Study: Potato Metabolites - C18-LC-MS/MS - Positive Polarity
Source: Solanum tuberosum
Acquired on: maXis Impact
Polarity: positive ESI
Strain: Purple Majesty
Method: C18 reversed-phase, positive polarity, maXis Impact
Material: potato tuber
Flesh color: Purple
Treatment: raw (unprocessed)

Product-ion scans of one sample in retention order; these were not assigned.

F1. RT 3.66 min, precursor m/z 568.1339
130.049 / 28; 136.037 / 19; 142.029 / 14; 177.032 / 100; 178.033 / 13; 181.057 / 13; 207.062 / 22; 231.041 / 83; 232.043 / 17; 235.019 / 45; 243.040 / 42; 245.058 / 38; 271.019 / 13; 288.064 / 20; 306.076 / 16; 421.079 / 37; 475.091 / 14; 550.129 / 15

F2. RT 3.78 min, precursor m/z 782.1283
104.067 / 2; 112.050 / 2; 144.033 / 3; 144.080 / 100; 144.113 / 4; 145.083 / 18; 146.086 / 4; 147.045 / 2; 161.106 / 17; 162.109 / 3; 164.107 / 2; 391.126 / 3; 452.781 / 2; 516.089 / 2; 517.554 / 2; 622.032 / 20; 623.031 / 6; 626.184 / 2

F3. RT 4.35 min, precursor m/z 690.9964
129.101 / 64; 163.039 / 41; 164.040 / 21; 189.088 / 21; 195.068 / 24; 197.130 / 29; 227.104 / 22; 259.090 / 25; 339.049 / 33; 355.192 / 71; 357.214 / 29; 377.083 / 54; 454.261 / 34; 504.264 / 24; 542.288 / 20; 600.292 / 20; 622.028 / 100; 636.318 / 25

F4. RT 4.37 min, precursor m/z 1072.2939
147.043 / 72; 148.047 / 8; 167.033 / 100; 168.037 / 10; 185.044 / 10; 209.043 / 8; 214.052 / 7; 258.044 / 16; 275.089 / 8; 293.101 / 66; 294.104 / 10; 311.073 / 6; 317.065 / 15; 329.087 / 17; 335.075 / 19; 420.095 / 10; 459.127 / 24; 460.130 / 7

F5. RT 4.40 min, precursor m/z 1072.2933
147.044 / 86; 167.034 / 100; 168.035 / 18; 169.046 / 18; 209.041 / 23; 257.077 / 18; 258.041 / 38; 275.087 / 25; 284.080 / 26; 293.100 / 94; 317.065 / 48; 335.074 / 90; 396.111 / 20; 414.122 / 29; 420.095 / 20; 459.126 / 36; 479.113 / 20; 1054.289 / 22

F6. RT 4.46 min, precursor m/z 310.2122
84.041 / 10; 89.037 / 17; 117.033 / 20; 120.084 / 11; 123.041 / 18; 124.079 / 13; 131.068 / 12; 135.043 / 57; 136.048 / 13; 145.029 / 14; 146.033 / 13; 150.056 / 14; 163.038 / 100; 164.040 / 11; 191.048 / 14; 204.140 / 11; 232.102 / 10; 248.073 / 14

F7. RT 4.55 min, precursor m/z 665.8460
97.063 / 13; 147.041 / 14; 169.092 / 13; 171.114 / 15; 171.150 / 21; 199.145 / 13; 201.123 / 21; 213.152 / 16; 215.139 / 33; 229.120 / 21; 243.134 / 100; 244.137 / 17; 284.079 / 14; 317.068 / 14; 342.204 / 29; 404.253 / 17; 473.114 / 13; 665.837 / 13

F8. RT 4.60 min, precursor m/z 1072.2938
147.044 / 78; 148.046 / 7; 167.033 / 100; 168.038 / 8; 169.048 / 9; 209.043 / 9; 211.023 / 8; 231.098 / 6; 258.043 / 20; 275.090 / 16; 293.101 / 66; 294.103 / 12; 295.081 / 7; 329.085 / 9; 335.075 / 24; 420.096 / 7; 459.127 / 25; 460.127 / 7

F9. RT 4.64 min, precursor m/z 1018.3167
147.043 / 26; 148.045 / 6; 249.038 / 20; 293.103 / 25; 333.059 / 13; 402.116 / 12; 403.121 / 5; 411.089 / 8; 495.111 / 17; 564.170 / 100; 565.172 / 36; 566.179 / 11; 710.231 / 6; 726.225 / 6; 856.261 / 24; 857.260 / 17; 858.262 / 5; 1018.324 / 7

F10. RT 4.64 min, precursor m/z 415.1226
79.059 / 7; 95.081 / 6; 99.042 / 7; 110.076 / 12; 117.988 / 6; 123.115 / 17; 147.042 / 53; 148.048 / 11; 159.065 / 25; 159.113 / 7; 176.088 / 8; 201.124 / 11; 216.123 / 100; 217.127 / 10; 222.090 / 6; 222.115 / 8; 242.135 / 9; 412.109 / 6

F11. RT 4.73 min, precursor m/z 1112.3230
147.044 / 40; 293.101 / 34; 294.105 / 7; 317.067 / 5; 330.096 / 20; 358.092 / 11; 359.095 / 6; 496.123 / 100; 497.125 / 41; 498.126 / 9; 640.169 / 6; 658.175 / 42; 659.175 / 14; 820.233 / 7; 950.268 / 23; 951.276 / 10; 952.276 / 6; 1112.325 / 31

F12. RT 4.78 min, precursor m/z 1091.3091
147.043 / 20; 163.044 / 11; 231.098 / 6; 293.101 / 12; 294.108 / 7; 317.064 / 100; 318.069 / 17; 319.071 / 11; 479.116 / 40; 480.118 / 14; 578.185 / 8; 641.177 / 11; 771.210 / 19; 773.218 / 7; 933.266 / 30; 934.270 / 21; 935.282 / 6; 963.266 / 8

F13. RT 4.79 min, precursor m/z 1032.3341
84.082 / 4; 147.043 / 17; 249.039 / 23; 293.101 / 14; 333.059 / 6; 411.089 / 6; 416.134 / 9; 495.113 / 11; 496.116 / 3; 578.186 / 100; 579.188 / 28; 580.189 / 7; 724.242 / 4; 740.235 / 8; 870.279 / 30; 871.284 / 15; 872.288 / 4; 1032.333 / 9

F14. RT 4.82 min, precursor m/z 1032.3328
147.044 / 40; 194.081 / 9; 249.037 / 30; 275.092 / 7; 293.100 / 24; 333.060 / 12; 411.092 / 11; 416.127 / 14; 495.115 / 28; 496.117 / 7; 578.185 / 100; 579.186 / 31; 580.193 / 12; 740.232 / 11; 870.278 / 46; 871.283 / 17; 872.286 / 10; 1032.338 / 22

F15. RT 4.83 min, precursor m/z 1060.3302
147.044 / 56; 293.100 / 49; 294.103 / 14; 317.066 / 30; 426.116 / 42; 427.116 / 14; 444.128 / 100; 445.133 / 24; 588.170 / 35; 589.175 / 10; 606.189 / 25; 607.184 / 11; 771.207 / 13; 898.283 / 38; 899.290 / 19; 900.290 / 11; 933.264 / 28; 1060.330 / 25

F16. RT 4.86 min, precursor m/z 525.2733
119.048 / 27; 120.079 / 100; 136.075 / 23; 163.039 / 22; 173.093 / 20; 175.114 / 46; 191.118 / 32; 201.084 / 33; 219.113 / 53; 220.110 / 20; 303.046 / 23; 317.064 / 23; 328.193 / 25; 348.154 / 37; 349.165 / 18; 395.212 / 23; 442.273 / 26; 461.158 / 19

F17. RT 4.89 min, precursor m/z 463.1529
98.037 / 6; 121.044 / 5; 143.113 / 6; 145.027 / 29; 147.044 / 50; 175.129 / 5; 177.054 / 77; 178.057 / 7; 179.054 / 6; 207.110 / 5; 213.132 / 5; 217.048 / 5; 218.080 / 6; 301.116 / 6; 302.040 / 8; 303.042 / 6; 304.054 / 6; 317.066 / 100

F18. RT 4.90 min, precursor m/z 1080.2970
147.043 / 41; 169.048 / 11; 293.102 / 54; 294.104 / 12; 317.065 / 89; 318.069 / 16; 429.083 / 18; 447.091 / 100; 448.095 / 40; 464.097 / 19; 479.119 / 17; 591.134 / 16; 626.153 / 27; 627.155 / 11; 771.207 / 14; 918.247 / 14; 933.260 / 23; 1080.304 / 25

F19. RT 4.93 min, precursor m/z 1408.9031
317.065 / 100; 318.069 / 16; 319.070 / 2; 479.118 / 30; 480.121 / 7; 771.211 / 33; 772.216 / 13; 773.220 / 5; 933.266 / 59; 934.268 / 31; 935.270 / 10; 936.273 / 3

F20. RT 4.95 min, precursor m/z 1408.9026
317.065 / 100; 318.069 / 17; 319.071 / 3; 479.118 / 27; 480.122 / 7; 771.211 / 31; 772.213 / 13; 773.217 / 4; 933.265 / 54; 934.268 / 26; 935.270 / 10; 936.271 / 3

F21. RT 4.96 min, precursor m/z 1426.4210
317.065 / 100; 318.068 / 19; 319.069 / 4; 479.117 / 38; 480.119 / 9; 771.211 / 36; 772.214 / 15; 773.218 / 5; 801.221 / 4; 802.225 / 4; 933.264 / 58; 934.265 / 35; 935.269 / 12; 936.269 / 6; 963.269 / 8; 964.277 / 6; 973.255 / 10; 974.256 / 5

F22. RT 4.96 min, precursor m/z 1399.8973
317.065 / 100; 318.067 / 20; 318.155 / 4; 319.064 / 6; 479.116 / 32; 480.120 / 7; 771.210 / 35; 772.212 / 20; 773.214 / 5; 774.213 / 2; 933.007 / 3; 933.262 / 52; 934.266 / 27; 935.273 / 9; 936.275 / 3

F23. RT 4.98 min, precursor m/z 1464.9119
317.064 / 100; 318.069 / 18; 319.070 / 3; 479.117 / 32; 480.118 / 8; 481.121 / 2; 771.210 / 33; 772.213 / 17; 773.218 / 4; 933.266 / 55; 934.265 / 30; 935.271 / 11; 936.272 / 4

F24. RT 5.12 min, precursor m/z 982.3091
147.044 / 19; 167.034 / 10; 177.054 / 18; 209.045 / 12; 249.039 / 17; 293.099 / 19; 323.110 / 8; 331.079 / 100; 332.083 / 33; 333.083 / 12; 335.076 / 11; 349.086 / 10; 493.131 / 25; 494.136 / 12; 785.227 / 19; 786.226 / 10; 947.280 / 24; 948.279 / 13

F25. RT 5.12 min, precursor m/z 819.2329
110.076 / 13; 147.044 / 100; 148.050 / 11; 169.096 / 11; 185.127 / 12; 209.041 / 10; 249.038 / 72; 249.090 / 21; 251.041 / 12; 257.082 / 11; 293.099 / 45; 294.102 / 20; 317.068 / 11; 331.081 / 30; 332.073 / 11; 393.707 / 12; 411.091 / 12; 605.215 / 12

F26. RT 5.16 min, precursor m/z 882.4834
85.028 / 1; 86.100 / 1; 163.038 / 1; 164.089 / 1; 177.051 / 1; 186.085 / 1; 197.125 / 1; 265.068 / 1; 293.105 / 2; 294.112 / 1; 312.125 / 1; 397.208 / 1; 461.747 / 1; 866.470 / 1; 866.687 / 1; 867.476 / 1; 880.474 / 1; 882.482 / 100

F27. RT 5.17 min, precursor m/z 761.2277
119.046 / 5; 147.043 / 100; 148.046 / 9; 169.130 / 4; 187.079 / 5; 205.044 / 5; 213.091 / 7; 215.070 / 4; 249.039 / 75; 250.042 / 12; 275.088 / 5; 289.070 / 7; 293.101 / 44; 294.103 / 11; 295.102 / 5; 307.080 / 5; 411.094 / 21; 469.134 / 6

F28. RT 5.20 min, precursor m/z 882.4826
84.084 / 8; 147.045 / 18; 169.092 / 11; 169.133 / 12; 171.075 / 8; 227.105 / 11; 240.136 / 12; 268.171 / 14; 285.161 / 10; 300.178 / 8; 313.205 / 9; 355.210 / 9; 370.224 / 9; 638.357 / 9; 723.399 / 8; 839.763 / 8; 880.461 / 17; 882.483 / 100

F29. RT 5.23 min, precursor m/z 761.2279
111.042 / 4; 119.049 / 6; 147.044 / 100; 148.047 / 9; 169.066 / 4; 187.080 / 6; 201.136 / 4; 213.088 / 4; 223.058 / 7; 229.086 / 5; 231.102 / 6; 249.039 / 95; 250.043 / 20; 289.069 / 5; 293.102 / 44; 294.105 / 7; 411.092 / 20; 622.024 / 8

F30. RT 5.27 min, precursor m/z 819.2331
111.044 / 5; 147.044 / 100; 148.047 / 9; 165.057 / 2; 169.050 / 4; 173.059 / 2; 187.077 / 3; 213.090 / 4; 249.039 / 87; 250.043 / 10; 257.080 / 3; 275.091 / 5; 293.102 / 45; 294.105 / 6; 411.091 / 21; 412.094 / 5

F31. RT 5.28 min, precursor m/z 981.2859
111.045 / 5; 129.100 / 4; 147.044 / 82; 148.047 / 5; 213.092 / 5; 249.039 / 100; 250.041 / 10; 275.090 / 10; 293.101 / 99; 294.105 / 17; 295.105 / 5; 298.137 / 5; 365.086 / 5; 411.092 / 50; 412.093 / 9; 455.150 / 5; 527.141 / 7; 703.185 / 4

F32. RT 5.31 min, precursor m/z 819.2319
83.048 / 4; 119.049 / 5; 129.054 / 4; 147.044 / 84; 148.046 / 18; 169.050 / 6; 187.074 / 5; 213.090 / 9; 234.016 / 3; 249.039 / 100; 250.041 / 18; 275.094 / 8; 293.101 / 64; 294.103 / 8; 295.105 / 3; 333.063 / 4; 411.092 / 25; 412.090 / 6

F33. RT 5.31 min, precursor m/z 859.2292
83.050 / 10; 147.043 / 100; 148.048 / 9; 165.056 / 9; 197.128 / 12; 231.098 / 12; 249.040 / 31; 293.100 / 36; 294.107 / 10; 357.064 / 12; 383.037 / 10; 399.063 / 10; 401.097 / 14; 563.215 / 8; 647.103 / 19; 648.102 / 11; 809.148 / 18; 810.158 / 18

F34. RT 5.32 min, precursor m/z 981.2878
147.044 / 75; 148.046 / 8; 169.049 / 6; 187.077 / 4; 213.090 / 5; 231.099 / 4; 249.040 / 94; 250.042 / 11; 257.081 / 7; 275.091 / 8; 293.102 / 100; 294.103 / 17; 365.088 / 3; 411.091 / 64; 412.093 / 16; 455.155 / 5; 527.139 / 7; 703.188 / 5

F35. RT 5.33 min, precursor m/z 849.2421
92.060 / 11; 101.029 / 12; 110.074 / 13; 145.028 / 10; 147.046 / 29; 177.053 / 100; 178.056 / 14; 197.128 / 10; 249.039 / 68; 250.043 / 14; 259.097 / 11; 287.086 / 15; 305.103 / 9; 317.058 / 11; 323.109 / 64; 324.112 / 13; 429.194 / 20; 533.424 / 9

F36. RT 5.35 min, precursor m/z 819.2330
107.050 / 3; 111.043 / 3; 147.043 / 100; 148.047 / 8; 169.048 / 4; 173.059 / 5; 187.074 / 3; 213.092 / 5; 223.059 / 3; 249.039 / 96; 250.041 / 15; 257.078 / 2; 275.091 / 8; 293.102 / 49; 294.104 / 11; 295.107 / 4; 411.091 / 21; 412.095 / 3

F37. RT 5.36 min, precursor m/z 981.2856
111.044 / 6; 119.047 / 5; 147.043 / 87; 148.047 / 11; 173.061 / 5; 213.089 / 8; 223.058 / 5; 249.039 / 92; 250.044 / 16; 275.089 / 16; 287.083 / 5; 293.102 / 100; 294.102 / 11; 323.110 / 11; 331.072 / 7; 411.091 / 56; 412.092 / 11; 527.136 / 13

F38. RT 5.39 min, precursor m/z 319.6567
91.055 / 3; 100.077 / 5; 105.033 / 3; 123.044 / 100; 124.047 / 9; 137.061 / 9; 165.055 / 12; 221.128 / 8; 222.111 / 48; 223.115 / 5; 236.127 / 9; 237.133 / 3; 239.139 / 2; 265.157 / 4; 293.189 / 6; 310.209 / 5

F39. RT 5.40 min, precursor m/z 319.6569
93.077 / 6; 95.009 / 6; 119.050 / 8; 123.044 / 100; 124.050 / 12; 137.054 / 6; 146.040 / 5; 158.997 / 7; 163.075 / 15; 165.054 / 22; 175.117 / 6; 220.131 / 11; 222.112 / 43; 223.117 / 6; 236.129 / 8; 293.186 / 7; 304.194 / 5; 310.213 / 12

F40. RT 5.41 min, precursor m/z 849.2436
86.100 / 17; 107.048 / 15; 120.079 / 19; 129.099 / 21; 145.050 / 14; 147.045 / 28; 177.054 / 100; 178.054 / 25; 179.066 / 19; 249.038 / 36; 293.102 / 22; 309.109 / 14; 323.113 / 58; 324.117 / 24; 345.197 / 14; 378.100 / 14; 411.087 / 20; 846.372 / 18

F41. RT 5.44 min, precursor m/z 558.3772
86.098 / 9; 129.103 / 9; 144.088 / 13; 145.026 / 11; 157.099 / 12; 173.130 / 9; 205.107 / 9; 223.163 / 8; 231.031 / 10; 244.095 / 11; 342.160 / 8; 358.177 / 8; 399.100 / 9; 407.040 / 10; 461.235 / 9; 555.353 / 9; 556.349 / 8; 558.379 / 100

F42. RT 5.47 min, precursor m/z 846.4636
120.087 / 25; 136.077 / 24; 147.044 / 35; 159.091 / 31; 167.035 / 26; 177.054 / 31; 191.078 / 23; 207.064 / 21; 226.118 / 21; 247.098 / 25; 300.173 / 35; 323.110 / 25; 349.178 / 25; 411.093 / 27; 511.299 / 22; 524.166 / 23; 609.273 / 23; 846.463 / 100

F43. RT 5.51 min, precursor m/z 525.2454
91.054 / 10; 112.085 / 15; 136.075 / 100; 146.061 / 15; 151.039 / 32; 159.089 / 14; 181.096 / 48; 182.106 / 12; 188.074 / 12; 205.100 / 10; 209.091 / 19; 273.123 / 24; 301.118 / 10; 318.142 / 11; 344.168 / 13; 398.341 / 17; 492.254 / 17; 493.263 / 12

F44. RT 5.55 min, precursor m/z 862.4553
129.098 / 2; 147.044 / 4; 159.089 / 2; 167.037 / 1; 177.048 / 2; 181.156 / 2; 211.111 / 2; 226.060 / 1; 226.102 / 2; 293.109 / 2; 345.149 / 1; 477.140 / 2; 633.329 / 1; 790.327 / 1; 804.651 / 1; 857.971 / 2; 859.055 / 2; 862.455 / 100

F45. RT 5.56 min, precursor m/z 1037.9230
110.073 / 26; 130.063 / 16; 147.043 / 17; 159.092 / 28; 175.108 / 21; 176.081 / 13; 183.151 / 14; 221.102 / 90; 233.128 / 14; 249.097 / 100; 250.098 / 26; 320.136 / 24; 435.159 / 56; 436.161 / 18; 987.642 / 17; 1019.442 / 13; 1033.921 / 12; 1037.918 / 38

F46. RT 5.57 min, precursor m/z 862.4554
102.061 / 4; 120.083 / 5; 129.102 / 5; 147.043 / 10; 175.119 / 3; 197.089 / 3; 201.064 / 3; 213.097 / 3; 249.112 / 6; 266.162 / 3; 291.213 / 3; 293.097 / 4; 342.222 / 3; 356.155 / 3; 508.080 / 4; 703.737 / 3; 838.553 / 4; 862.455 / 100

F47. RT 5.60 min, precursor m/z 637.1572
105.082 / 15; 129.098 / 17; 137.061 / 59; 147.042 / 24; 159.046 / 13; 162.068 / 100; 163.073 / 19; 171.124 / 14; 177.055 / 19; 193.031 / 51; 199.039 / 25; 207.080 / 14; 295.098 / 19; 311.089 / 14; 323.090 / 40; 324.091 / 16; 381.073 / 17; 399.090 / 13

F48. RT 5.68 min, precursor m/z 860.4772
91.055 / 10; 112.107 / 10; 125.094 / 9; 141.101 / 12; 147.043 / 13; 149.073 / 11; 257.074 / 10; 277.118 / 10; 293.098 / 10; 320.103 / 10; 337.099 / 10; 348.200 / 10; 605.275 / 9; 677.352 / 12; 678.359 / 12; 695.358 / 11; 753.368 / 13; 860.474 / 100

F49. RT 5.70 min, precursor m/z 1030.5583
107.080 / 6; 127.037 / 6; 147.040 / 14; 182.054 / 6; 249.043 / 8; 253.195 / 6; 293.095 / 10; 307.707 / 6; 317.057 / 7; 323.119 / 8; 325.110 / 6; 327.214 / 6; 462.239 / 6; 497.106 / 7; 868.521 / 8; 970.337 / 6; 1028.541 / 8; 1030.553 / 100

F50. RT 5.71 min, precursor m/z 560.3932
120.081 / 4; 128.094 / 4; 166.095 / 4; 173.129 / 4; 175.034 / 4; 177.059 / 3; 181.068 / 4; 200.157 / 4; 207.067 / 8; 210.158 / 3; 212.082 / 3; 277.001 / 4; 289.066 / 3; 505.265 / 3; 556.862 / 4; 557.336 / 3; 558.378 / 100; 560.392 / 59

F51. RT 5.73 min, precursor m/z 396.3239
98.094 / 4; 107.088 / 6; 109.071 / 6; 119.045 / 4; 149.064 / 4; 172.070 / 4; 194.030 / 5; 204.101 / 4; 222.994 / 4; 235.129 / 4; 243.964 / 5; 279.080 / 4; 282.224 / 5; 292.151 / 5; 333.953 / 4; 337.027 / 5; 338.101 / 6; 396.324 / 100

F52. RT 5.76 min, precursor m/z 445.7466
85.029 / 3; 98.096 / 3; 398.341 / 100; 399.344 / 37; 400.347 / 7; 445.747 / 21

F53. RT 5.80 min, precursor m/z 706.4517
704.433 / 1; 706.452 / 100

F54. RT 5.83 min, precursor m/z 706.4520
704.433 / 1; 706.450 / 100

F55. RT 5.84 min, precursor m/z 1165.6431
852.509 / 100; 853.512 / 47; 854.515 / 16; 855.513 / 4

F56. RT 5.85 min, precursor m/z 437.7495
85.030 / 13; 98.097 / 12; 98.976 / 6; 111.044 / 4; 124.992 / 5; 129.054 / 9; 147.067 / 3; 153.054 / 4; 185.013 / 3; 209.007 / 3; 299.676 / 3; 308.681 / 3; 342.693 / 3; 380.336 / 5; 398.341 / 100; 399.344 / 37; 400.351 / 7; 437.749 / 15

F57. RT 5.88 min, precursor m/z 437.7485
85.028 / 3; 86.034 / 3; 98.097 / 10; 107.086 / 4; 111.048 / 6; 125.057 / 3; 129.054 / 6; 147.065 / 5; 153.053 / 3; 165.110 / 5; 239.091 / 3; 240.144 / 3; 334.284 / 3; 340.309 / 3; 398.340 / 100; 399.345 / 31; 400.352 / 8; 437.747 / 19

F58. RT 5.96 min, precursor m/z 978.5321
147.042 / 30; 173.130 / 24; 209.093 / 30; 227.102 / 100; 245.114 / 50; 283.141 / 49; 293.108 / 23; 296.163 / 21; 316.186 / 40; 326.172 / 32; 344.182 / 31; 396.219 / 39; 397.227 / 27; 797.929 / 24; 806.447 / 25; 806.952 / 36; 807.440 / 29; 978.533 / 90

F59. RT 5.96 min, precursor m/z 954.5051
85.028 / 9; 129.056 / 27; 147.044 / 12; 150.926 / 10; 215.062 / 19; 215.096 / 9; 233.069 / 12; 239.091 / 9; 310.216 / 10; 365.321 / 9; 396.337 / 12; 521.190 / 9; 541.264 / 9; 724.849 / 9; 800.623 / 10; 845.229 / 10; 910.489 / 20; 954.505 / 100

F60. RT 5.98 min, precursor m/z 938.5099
129.054 / 1; 189.076 / 2; 335.137 / 1; 380.333 / 1; 381.331 / 1; 734.454 / 1; 894.518 / 6; 895.520 / 3; 896.529 / 1; 936.495 / 1; 938.510 / 100
